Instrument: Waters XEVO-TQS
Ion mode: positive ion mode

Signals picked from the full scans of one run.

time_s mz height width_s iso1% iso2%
560 287.651 4.8e7 22 - -
560 288.483 3.7e7 25 - -
560 287.587 3.6e7 24 - -
560 288.611 2.2e7 22 - -
560 288.739 1.5e7 11 - -
560 287.523 1.4e7 10 - -
560 285.859 1.3e7 16 - -
561 288.227 6.6e7 22 - -
561 287.907 6.4e7 25 - -
561 287.843 6.0e7 22 - -
561 288.355 5.4e7 24 - -
561 287.715 5.1e7 23 - -
561 288.419 4.6e7 24 - -
561 289.251 1.4e7 11 - -
561 288.675 1.4e7 16 - -
561 59.857 1.3e7 17 - -
561 289.187 1.3e7 13 - -
562 228.254 2.4e7 61 - -
562 288.931 1.4e7 9 - -
562 289.123 1.4e7 16 - -
563 229.022 1.6e7 68 - -
564 387.051 1.3e8 98 - -
564 387.115 1.3e8 95 - -
564 387.179 1.3e8 94 - -
565 218.717 1.3e8 12 - -
565 218.782 1.3e8 12 - -
565 218.846 1.3e8 12 - -
565 218.910 1.3e8 12 - -
565 218.974 1.3e8 12 - -
565 219.038 1.3e8 12 - -
565 219.102 1.3e8 12 - -
565 219.166 1.3e8 12 - -
565 219.230 1.3e8 12 - -
565 219.294 1.3e8 11 - -
566 218.590 1.3e8 11 - -
566 218.654 1.3e8 11 - -
566 219.358 1.3e8 11 - -
566 220.382 3.4e7 8 - -
566 220.446 1.9e7 6 - -
567 218.525 1.3e8 9 - -
567 219.422 1.3e8 9 - -
567 218.461 8.4e7 6 - -
567 219.870 5.6e7 7 - -
567 220.062 5.4e7 8 - -
567 219.934 5.4e7 8 - -
567 219.998 5.0e7 9 - -
567 219.614 5.0e7 8 - -
567 220.254 4.9e7 8 - -
567 220.190 4.8e7 8 - -
567 219.678 4.6e7 8 - -
567 219.742 4.5e7 7 - -
567 220.318 4.4e7 8 - -
567 277.026 1.3e7 5 - -
567 276.770 1.3e7 5 - -
567 277.218 1.3e7 6 - -
568 219.486 1.0e8 8 - -
568 219.550 7.8e7 7 - -
568 220.126 5.9e7 8 - -
568 219.806 5.0e7 8 - -
568 277.090 1.3e7 6 - -
568 276.962 1.3e7 4 - -
574 656.257 1.3e7 5 - -
574 656.065 1.3e7 6 - -
575 655.937 1.6e7 6 - -
575 656.129 1.4e7 6 - -
575 656.000 1.4e7 8 - -
575 656.193 1.3e7 7 - -
575 655.745 1.3e7 5 - -
576 148.888 2.4e7 21 - -
576 149.080 2.2e7 21 - -
576 355.624 1.9e7 24 - -
577 148.504 2.4e7 21 - -
577 148.376 1.5e7 17 - -
577 226.910 1.3e7 19 - -
578 356.073 3.3e7 21 - -
578 356.137 3.2e7 20 - -
578 356.008 3.1e7 24 - -
578 356.201 3.0e7 23 - -
578 355.945 2.9e7 23 - -
578 355.816 2.7e7 24 - -
578 356.328 2.7e7 19 - -
578 356.265 2.6e7 21 - -
578 355.880 2.5e7 21 - -
578 355.753 2.5e7 23 - -
578 355.688 2.5e7 24 - -
578 149.016 2.4e7 21 - -
578 356.393 2.2e7 19 - -
578 149.144 2.1e7 20 - -
578 148.696 2.1e7 21 - -
578 355.560 1.9e7 19 - -
578 356.457 1.6e7 20 - -
579 148.952 2.4e7 20 - -
579 148.824 2.3e7 21 - -
579 148.760 2.3e7 20 - -
579 148.632 2.2e7 19 - -
579 148.568 2.1e7 21 - -
579 149.208 1.9e7 19 - -
579 148.440 1.7e7 19 - -
581 328.550 1.7e7 11 - -
581 326.694 1.7e7 10 - -
